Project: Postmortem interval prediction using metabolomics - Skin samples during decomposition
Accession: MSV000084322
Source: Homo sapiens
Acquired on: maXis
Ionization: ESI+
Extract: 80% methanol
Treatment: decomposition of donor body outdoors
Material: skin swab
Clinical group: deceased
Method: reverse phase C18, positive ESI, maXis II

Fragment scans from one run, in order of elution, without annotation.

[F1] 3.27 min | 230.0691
105.033  999
106.039  206
149.059  273
150.062  376
179.003  303
197.013  351
207.047  176
212.098  328
215.018  539
230.070  785

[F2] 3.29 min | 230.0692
105.033  999
149.058  141
150.059  264
160.981  260
178.994  210
197.010  318
207.052  251
215.023  759
225.056  135
230.069  636

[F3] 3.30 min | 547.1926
233.077  149
337.102  999
338.105  166
339.103  21

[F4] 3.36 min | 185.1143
93.072  100
101.028  95
120.091  92
139.105  108
143.085  105
155.101  105
166.079  100
167.108  87
181.126  123
185.117  999

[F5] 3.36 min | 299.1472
105.026  608
229.072  999
230.052  645
235.125  654
257.065  590
257.270  645
262.145  590
268.113  572
270.244  772
275.264  844

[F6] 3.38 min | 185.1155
113.055  85
121.104  115
125.095  85
152.981  71
155.115  62
163.118  81
166.085  85
166.123  72
179.112  94
185.113  999

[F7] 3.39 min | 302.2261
86.052  215
99.075  255
109.107  243
130.126  249
184.133  221
189.129  246
267.197  252
283.138  442
300.264  274
302.224  999

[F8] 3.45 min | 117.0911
89.060  97
117.093  999

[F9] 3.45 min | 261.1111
105.065  410
160.993  464
174.131  455
177.084  642
189.116  428
193.133  402
193.978  348
224.137  633
243.177  704
245.136  999

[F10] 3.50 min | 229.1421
92.057  62
97.105  80
125.089  92
149.058  82
153.022  68
182.136  80
182.155  68
183.065  73
211.098  114
229.143  999

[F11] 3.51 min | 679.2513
336.180  28
337.104  517
338.110  49
365.017  23
365.053  65
365.137  999
366.089  31
366.136  237
367.139  41
367.216  27

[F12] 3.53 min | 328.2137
93.052  137
114.092  98
126.122  133
138.119  97
233.016  108
266.214  115
293.219  99
305.095  106
311.193  106
328.212  999

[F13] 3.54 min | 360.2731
163.071  431
164.079  92
170.120  80
171.105  90
174.126  125
174.148  471
216.158  101
246.172  195
342.231  145
360.273  999

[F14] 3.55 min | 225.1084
145.102  174
161.119  246
165.053  200
171.079  220
173.119  226
179.103  269
189.082  285
189.127  213
207.072  183
225.108  999

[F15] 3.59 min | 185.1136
93.068  196
98.995  117
123.107  102
132.963  132
133.098  102
142.164  139
161.964  106
162.978  99
167.099  101
185.116  999

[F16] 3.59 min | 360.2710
163.071  388
173.103  107
174.148  269
216.156  101
246.169  158
293.213  214
311.211  168
342.262  222
358.250  142
360.270  999

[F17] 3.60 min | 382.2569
81.057  96
123.037  126
204.065  100
234.161  96
250.150  103
290.202  158
365.243  98
380.208  155
380.249  99
382.258  999

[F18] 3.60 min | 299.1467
105.041  999
140.063  830
185.157  921
203.103  895
235.012  856
251.203  856
254.218  882
264.165  869
297.227  856
299.145  856

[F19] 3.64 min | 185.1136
95.087  86
121.104  176
124.094  84
143.109  90
149.078  82
163.117  123
168.111  124
169.122  111
180.976  71
185.114  999

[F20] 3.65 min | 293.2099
97.085  79
121.072  74
131.086  74
133.104  141
174.146  90
200.140  86
223.130  136
275.142  76
275.200  171
293.207  999

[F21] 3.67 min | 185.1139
112.107  143
125.091  126
163.032  162
163.111  187
166.121  162
168.076  119
170.059  124
181.020  95
181.114  155
185.115  999

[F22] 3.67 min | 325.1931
88.073  370
99.049  479
207.141  375
250.150  335
265.250  410
291.193  830
293.198  375
307.188  400
323.249  400
325.197  999

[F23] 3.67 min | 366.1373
109.064  59
151.107  74
217.124  62
346.240  67
347.228  62
349.253  76
350.164  62
364.198  73
364.248  587
366.139  999

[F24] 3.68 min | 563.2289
249.112  186
250.112  44
337.103  999
337.207  29
338.101  162
339.119  33
365.140  51

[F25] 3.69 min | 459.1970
191.065  61
233.023  76
233.081  999
234.082  95
247.092  92
249.107  653
258.157  60
439.253  72
439.287  96
457.246  72

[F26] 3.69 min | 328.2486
142.115  443
155.109  732
196.133  623
201.164  474
211.128  973
275.213  438
291.187  999
293.170  613
293.216  938
311.222  556

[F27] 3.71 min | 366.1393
121.063  68
167.067  116
181.063  58
195.096  508
268.163  79
275.246  56
293.211  50
346.230  53
364.246  137
366.139  999

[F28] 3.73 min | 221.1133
203.134  358
205.107  565
205.164  961
218.035  999

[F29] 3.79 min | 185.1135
78.981  509
97.100  509
113.059  556
139.108  622
157.125  537
161.104  509
163.085  999
163.125  763
166.134  471
169.130  490

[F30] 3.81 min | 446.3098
160.097  427
161.098  100
227.120  75
233.071  83
260.188  87
311.221  113
332.203  116
411.198  60
444.271  85
446.307  999

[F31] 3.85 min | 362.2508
109.099  279
163.077  999
172.123  204
196.135  298
198.132  185
226.142  174
244.157  550
264.185  176
360.218  227
360.268  357

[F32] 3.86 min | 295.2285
125.061  275
150.051  288
179.134  263
209.120  736
210.123  334
220.164  305
221.073  271
277.150  305
277.213  999
278.222  364

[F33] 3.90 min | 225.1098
97.026  113
143.076  158
161.096  101
189.096  193
207.066  107
207.107  148
207.138  115
209.111  130
217.030  132
225.107  999

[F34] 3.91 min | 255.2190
95.084  199
105.035  329
111.082  176
169.086  199
186.159  205
196.116  176
196.171  502
227.134  251
237.234  269
255.216  999

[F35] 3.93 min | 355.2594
107.085  55
211.141  45
291.184  92
293.214  217
311.223  345
312.239  58
336.216  56
338.231  45
353.226  175
355.259  999

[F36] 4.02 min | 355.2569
118.085  99
135.112  94
149.065  142
202.143  104
255.174  91
293.196  90
311.211  125
353.206  136
353.239  132
355.256  999

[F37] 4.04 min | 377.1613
105.036  475
163.076  419
195.126  350
258.100  999
259.138  428
277.208  400
295.077  431
295.229  481
313.092  618
375.192  403

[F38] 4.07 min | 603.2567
261.108  260
365.134  999
365.189  45
366.140  223
367.141  48
367.210  24

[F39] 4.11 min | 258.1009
105.033  111
163.077  175
164.082  106
170.119  132
197.010  310
215.019  325
239.129  117
240.192  999
241.202  219
258.098  305

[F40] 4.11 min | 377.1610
105.034  91
160.991  172
178.999  112
197.010  96
197.084  101
215.021  225
258.100  999
259.101  98
295.084  431
313.089  127

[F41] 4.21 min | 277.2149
135.102  211
149.134  401
157.087  298
163.120  279
205.091  179
218.106  290
233.131  531
275.089  495
275.145  203
277.212  999

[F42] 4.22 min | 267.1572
123.028  28
124.042  34
135.102  39
135.120  62
163.074  71
198.117  53
205.112  36
249.136  34
251.193  170
267.155  999

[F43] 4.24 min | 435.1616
175.113  23
233.081  11
235.133  52
317.135  17
377.117  16
377.152  35
433.171  9
433.247  27
433.297  11
435.161  999

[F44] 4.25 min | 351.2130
100.077  36
105.068  33
139.115  40
165.090  52
279.165  34
334.222  47
349.161  100
349.193  139
349.214  143
351.211  999

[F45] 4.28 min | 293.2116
151.101  349
175.102  280
176.110  328
189.113  304
235.131  287
235.155  342
257.187  328
274.188  401
275.201  999
277.217  370

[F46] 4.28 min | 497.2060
259.093  840
260.097  96
261.060  50
261.107  999
262.101  46
311.178  49
437.168  56
495.317  65
495.346  60
497.202  255

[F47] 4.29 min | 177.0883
107.877  91
174.785  72
177.085  999

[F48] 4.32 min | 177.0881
91.039  999
97.068  539
99.078  320
105.017  570
105.071  409
121.100  449
136.064  460

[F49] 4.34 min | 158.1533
88.074  119
102.091  87
139.113  62
158.152  999

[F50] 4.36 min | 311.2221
139.114  209
173.116  119
195.138  244
275.199  142
277.217  219
291.196  177
293.210  999
295.188  158
295.223  164
309.208  111

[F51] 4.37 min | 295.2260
99.083  212
151.111  364
161.124  275
163.149  188
179.145  327
189.116  335
277.219  999
278.194  191
278.229  232
295.223  732

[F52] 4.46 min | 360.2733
141.122  130
163.070  490
170.118  137
172.167  100
186.099  121
189.111  218
198.185  999
261.185  182
342.256  243
360.273  463

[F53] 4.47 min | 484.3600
172.132  163
229.119  146
261.109  166
293.217  174
295.225  302
312.260  141
468.356  225
482.253  158
482.290  191
484.354  999

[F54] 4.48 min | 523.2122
201.121  75
223.097  71
261.112  73
403.144  84
403.179  110
463.180  302
464.214  127
521.272  158
521.322  142
523.217  999

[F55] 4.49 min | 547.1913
91.050  35
233.081  107
335.187  42
337.103  999
338.109  270
339.068  35
339.108  43
413.179  37
544.400  41
545.329  42

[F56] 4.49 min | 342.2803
105.035  271
163.027  67
163.076  999
164.078  108
169.158  71
170.192  89
182.117  98
185.130  125
295.212  76
342.276  374

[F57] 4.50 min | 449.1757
137.046  94
164.103  64
227.126  28
245.142  27
259.155  42
333.078  68
429.240  51
431.261  29
447.260  132
449.179  999

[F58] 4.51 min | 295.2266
93.073  300
95.087  298
171.122  262
187.107  279
243.202  248
259.168  295
275.206  265
277.216  999
293.160  289
293.214  426

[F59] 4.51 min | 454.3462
172.129  185
178.126  148
220.150  160
260.119  133
268.232  180
283.220  131
325.168  162
437.347  128
452.341  148
454.346  999

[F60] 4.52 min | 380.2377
112.086  182
151.073  177
182.077  182
233.080  358
243.122  207
289.179  235
354.131  177
378.229  356
378.272  187
380.241  999

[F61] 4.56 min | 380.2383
163.105  228
193.004  234
211.141  225
245.140  234
297.230  225
335.210  488
362.267  238
378.186  999
378.223  410
380.240  761

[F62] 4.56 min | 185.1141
89.057  116
140.117  201
145.120  110
185.117  999

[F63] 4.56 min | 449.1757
105.035  138
149.025  234
149.057  534
193.088  318
227.129  262
241.136  234
429.247  300
447.217  259
447.262  276
449.173  999

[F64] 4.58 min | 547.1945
123.081  43
233.074  187
261.108  58
307.191  62
308.188  71
309.190  59
337.102  999
338.111  121
339.100  44
545.322  65

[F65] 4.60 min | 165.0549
120.081  21
121.028  156
124.083  66
165.054  999

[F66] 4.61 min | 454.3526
131.073  148
132.092  166
158.123  164
193.044  111
199.164  125
282.240  229
436.348  124
452.282  158
452.318  255
454.353  999

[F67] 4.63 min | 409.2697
185.116  186
279.232  211
373.250  181
391.211  220
391.266  259
393.232  160
407.176  185
407.201  213
407.247  466
409.268  999

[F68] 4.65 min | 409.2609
175.088  213
259.124  191
293.210  247
323.197  182
391.257  599
393.241  193
393.275  204
407.230  999
407.294  260
407.313  247

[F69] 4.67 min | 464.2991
168.065  209
169.073  420
170.081  999
171.087  185
277.215  182
288.167  88
290.215  514
291.219  179
292.195  178
464.295  236

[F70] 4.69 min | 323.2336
112.114  62
152.108  62
194.110  66
205.086  59
213.168  66
305.248  72
307.161  95
321.188  73
321.206  69
323.230  999

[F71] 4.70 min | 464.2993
168.062  237
169.072  532
170.079  999
171.084  161
204.136  124
277.208  225
290.207  341
364.180  124
364.220  134
462.316  232

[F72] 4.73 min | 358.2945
76.040  66
163.073  158
222.106  61
222.124  58
295.228  65
339.201  56
356.230  135
356.280  67
356.317  134
358.295  999

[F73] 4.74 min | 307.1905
162.100  164
181.086  153
185.109  155
288.200  418
289.146  261
289.180  999
290.181  190
291.171  190
291.201  179
292.178  153

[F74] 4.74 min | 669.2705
227.143  106
300.292  99
337.098  195
353.232  158
354.227  87
365.144  89
549.212  150
549.243  142
609.256  302
669.275  999

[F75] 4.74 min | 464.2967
168.067  321
169.070  365
170.083  999
171.084  128
189.117  148
262.143  118
292.196  121
364.216  136
462.273  222
462.324  463

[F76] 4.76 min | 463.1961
168.063  168
169.075  164
170.079  609
171.087  50
233.081  71
261.109  63
292.196  89
347.107  98
364.209  67
463.192  999

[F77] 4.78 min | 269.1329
109.054  590
140.019  704
175.151  514
217.089  552
217.115  485
223.205  742
250.175  628
251.195  999
267.163  580
267.234  523

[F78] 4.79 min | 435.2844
137.045  500
139.047  244
244.199  205
248.199  247
265.171  185
415.256  281
418.266  194
433.264  861
433.287  769
435.290  999

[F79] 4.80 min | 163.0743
105.031  410
163.074  999

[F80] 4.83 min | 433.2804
97.105  36
137.046  692
138.043  36
185.111  99
262.221  38
278.175  34
279.228  63
415.266  78
431.213  43
433.280  999

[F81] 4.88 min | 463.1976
172.129  136
243.055  115
243.079  163
244.079  102
276.166  136
276.189  165
290.175  102
341.157  172
461.250  102
463.194  999

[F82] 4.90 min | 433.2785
110.879  45
136.066  133
137.044  399
191.147  44
268.143  44
278.187  58
279.230  56
365.235  47
416.246  64
433.280  999

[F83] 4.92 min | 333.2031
105.035  46
137.140  36
149.061  211
150.059  35
175.099  40
177.132  38
279.230  58
315.197  39
331.190  42
333.202  999

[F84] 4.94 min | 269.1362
105.066  131
107.065  211
178.112  115
195.139  126
250.185  137
251.146  117
251.208  179
267.161  126
267.208  115
269.137  999

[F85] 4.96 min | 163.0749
91.056  84
105.009  103
105.039  469
107.067  122
163.073  999

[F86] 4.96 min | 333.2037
105.005  107
149.061  999
150.060  143
151.089  112
161.095  88
175.153  95
197.009  122
215.131  97
315.103  101
317.208  104

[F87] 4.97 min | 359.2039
99.088  151
163.075  999
171.034  127
189.100  176
200.170  115
277.211  241
290.222  117
340.238  120
341.191  127
357.209  160

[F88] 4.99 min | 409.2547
179.106  41
213.097  37
223.162  47
264.226  38
266.216  38
391.237  47
391.306  38
407.198  50
407.243  125
409.254  999

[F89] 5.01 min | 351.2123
107.091  73
147.118  99
151.072  86
241.067  80
259.205  117
275.103  75
279.163  111
333.184  88
349.195  291
351.211  999

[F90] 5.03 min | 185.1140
97.106  55
121.067  63
121.103  20
146.940  31
160.970  82
167.096  78
168.116  60
185.115  999

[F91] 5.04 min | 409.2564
95.020  119
102.060  171
148.059  151
245.156  111
261.099  120
296.150  120
407.182  146
407.238  236
407.284  137
409.257  999

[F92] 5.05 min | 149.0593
105.035  454
149.058  999

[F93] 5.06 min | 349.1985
144.137  121
169.095  140
174.137  132
189.090  296
191.092  116
223.051  114
275.125  562
277.221  123
347.180  218
349.196  999

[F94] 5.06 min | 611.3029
267.153  77
297.220  82
337.102  133
365.141  154
423.207  155
437.212  103
609.247  85
609.328  184
609.406  160
611.295  999

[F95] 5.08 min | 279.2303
101.054  72
107.085  94
115.074  96
121.106  123
166.138  76
175.150  120
190.950  86
261.219  129
277.207  99
279.228  999

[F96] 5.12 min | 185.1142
113.060  54
123.111  69
140.110  37
185.114  999

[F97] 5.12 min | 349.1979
203.108  202
233.113  99
247.084  162
275.127  89
277.118  104
311.188  90
331.177  87
332.173  93
347.178  162
349.196  999

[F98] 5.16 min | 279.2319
95.083  304
123.119  276
151.125  341
153.128  322
165.149  295
169.125  396
192.142  272
243.190  313
261.218  341
277.216  999

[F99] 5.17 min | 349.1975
150.083  192
171.105  242
205.117  210
233.107  198
251.197  352
261.119  615
277.129  198
313.222  221
331.183  213
349.196  999

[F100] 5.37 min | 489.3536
105.030  442
109.084  422
235.206  422
273.059  433
277.212  706
334.080  418
461.378  472
471.342  452
487.270  527
487.328  999
